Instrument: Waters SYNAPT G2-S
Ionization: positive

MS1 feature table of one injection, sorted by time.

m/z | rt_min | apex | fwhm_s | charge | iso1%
464.878 | 4.52 | 1.3e3 | 4 | - | -
278.951 | 4.52 | 9.2e2 | 5 | 1 | 22
300.913 | 4.52 | 9.1e2 | 5 | - | -
401.951 | 4.52 | 7.3e2 | 5 | - | -
338.933 | 4.52 | 4.1e2 | 4 | - | -
205.997 | 4.54 | 2.0e3 | 6 | - | -
179.982 | 4.54 | 8.0e2 | 4 | - | -
250.034 | 4.54 | 6.0e2 | 4 | - | -
205.928 | 4.54 | 6.0e2 | 7 | - | -
160.097 | 4.54 | 5.5e2 | 8 | - | -
792.811 | 4.54 | 4.2e2 | 5 | - | -
267.109 | 4.56 | 1.4e3 | 8 | - | -
368.967 | 4.56 | 1.1e3 | 7 | - | -
694.839 | 4.56 | 9.6e2 | 8 | - | -
242.078 | 4.56 | 8.6e2 | 5 | - | -
182.058 | 4.56 | 7.1e2 | 7 | - | -
652.885 | 4.57 | 1.7e3 | 7 | - | -
368.898 | 4.57 | 1.3e3 | 6 | - | -
777.898 | 4.57 | 8.4e2 | 8 | 1 | 41
654.882 | 4.57 | 6.8e2 | 8 | - | -
323.039 | 4.57 | 6.4e2 | 8 | - | -
531.868 | 4.57 | 6.3e2 | 6 | - | -
212.078 | 4.57 | 6.2e2 | 6 | - | -
674.867 | 4.57 | 4.8e2 | 6 | - | -
739.942 | 4.60 | 1.4e3 | 9 | 1 | 41
286.122 | 4.60 | 1.0e3 | 7 | - | -
815.857 | 4.60 | 9.7e2 | 6 | - | -
348.929 | 4.60 | 7.8e2 | 6 | - | -
511.899 | 4.60 | 6.3e2 | 8 | - | -
188.127 | 4.60 | 5.6e2 | 7 | - | -
821.429 | 4.60 | 5.4e2 | 5 | 1 | 76
132.102 | 4.60 | 4.0e2 | 5 | - | -
576.974 | 4.62 | 2.0e3 | 12 | 1 | 21
145.049 | 4.62 | 2.0e3 | 8 | - | -
609.300 | 4.62 | 2.0e3 | 13 | 1 | 40
489.915 | 4.62 | 1.8e3 | 9 | - | -
614.928 | 4.62 | 1.2e3 | 8 | 1 | 23
491.913 | 4.62 | 1.0e3 | 8 | - | -
227.042 | 4.62 | 9.6e2 | 11 | - | -
325.139 | 4.62 | 6.9e2 | 13 | - | -
784.470 | 4.62 | 5.8e2 | 11 | 1 | 31
721.967 | 4.62 | 5.6e2 | 6 | - | -
845.981 | 4.62 | 4.9e2 | 9 | - | -
659.458 | 4.62 | 4.6e2 | 8 | - | -
802.450 | 4.62 | 4.4e2 | 6 | - | -
270.085 | 4.62 | 4.3e2 | 10 | - | -
759.921 | 4.62 | 4.2e2 | 7 | - | -
262.164 | 4.64 | 2.0e3 | 7 | - | -
427.135 | 4.64 | 6.9e2 | 9 | - | -
415.006 | 4.64 | 6.7e2 | 13 | - | -
255.073 | 4.64 | 4.9e2 | 6 | - | -
473.933 | 4.64 | 4.6e2 | 13 | - | -
803.453 | 4.64 | 4.1e2 | 10 | 1 | 52
701.988 | 4.65 | 2.0e3 | 12 | 1 | 44
304.298 | 4.65 | 1.8e3 | 15 | 1 | 31
199.107 | 4.65 | 1.8e3 | 5 | - | -
360.361 | 4.65 | 1.7e3 | 16 | 1 | 29
828.999 | 4.65 | 1.5e3 | 9 | 1 | 25
764.495 | 4.65 | 7.2e2 | 10 | - | -
176.128 | 4.65 | 5.1e2 | 9 | - | -
130.050 | 4.65 | 4.6e2 | 16 | - | -
658.458 | 4.65 | 4.5e2 | 11 | - | -
783.463 | 4.65 | 3.9e2 | 7 | - | -
144.102 | 4.67 | 2.0e3 | 11 | 1 | 14
373.272 | 4.67 | 1.1e3 | 15 | 1 | 24
341.025 | 4.67 | 8.3e2 | 7 | - | -
188.091 | 4.67 | 7.2e2 | 9 | - | -
157.097 | 4.67 | 7.1e2 | 6 | - | -
720.964 | 4.67 | 6.7e2 | 7 | - | -
290.985 | 4.67 | 5.7e2 | 7 | - | -
165.975 | 4.67 | 5.7e2 | 11 | - | -
783.475 | 4.67 | 5.4e2 | 7 | - | -
271.059 | 4.69 | 2.3e3 | 4 | 1 | 14
104.071 | 4.69 | 1.1e3 | 11 | - | -
285.154 | 4.69 | 1.1e3 | 11 | - | -
239.137 | 4.69 | 8.2e2 | 8 | - | -
846.978 | 4.69 | 5.4e2 | 10 | - | -
639.480 | 4.69 | 5.0e2 | 12 | - | -
664.031 | 4.71 | 1.6e3 | 10 | 1 | 44
206.102 | 4.71 | 1.2e3 | 12 | 1 | 19
123.055 | 4.71 | 1.1e3 | 8 | - | -
337.089 | 4.71 | 9.8e2 | 16 | 1 | 20
158.092 | 4.71 | 8.7e2 | 8 | - | -
398.019 | 4.71 | 8.7e2 | 9 | 1 | 28
827.997 | 4.71 | 8.1e2 | 10 | - | -
809.019 | 4.71 | 7.8e2 | 5 | 1 | 55
127.039 | 4.71 | 7.0e2 | 13 | - | -
620.503 | 4.71 | 6.5e2 | 9 | 1 | 55
577.972 | 4.71 | 5.9e2 | 12 | - | -
745.516 | 4.71 | 5.6e2 | 7 | - | -
557.995 | 4.71 | 5.6e2 | 10 | 1 | 41
143.082 | 4.71 | 5.4e2 | 9 | - | -
765.494 | 4.71 | 5.4e2 | 8 | - | -
378.048 | 4.71 | 5.2e2 | 11 | - | -
340.101 | 4.71 | 4.8e2 | 16 | - | -
640.480 | 4.71 | 4.4e2 | 6 | 2 | 58
148.097 | 4.71 | 4.3e2 | 5 | - | -
204.134 | 4.72 | 2.1e3 | 6 | - | -
130.086 | 4.72 | 1.9e3 | 15 | - | -
416.001 | 4.72 | 1.8e3 | 13 | 1 | 9
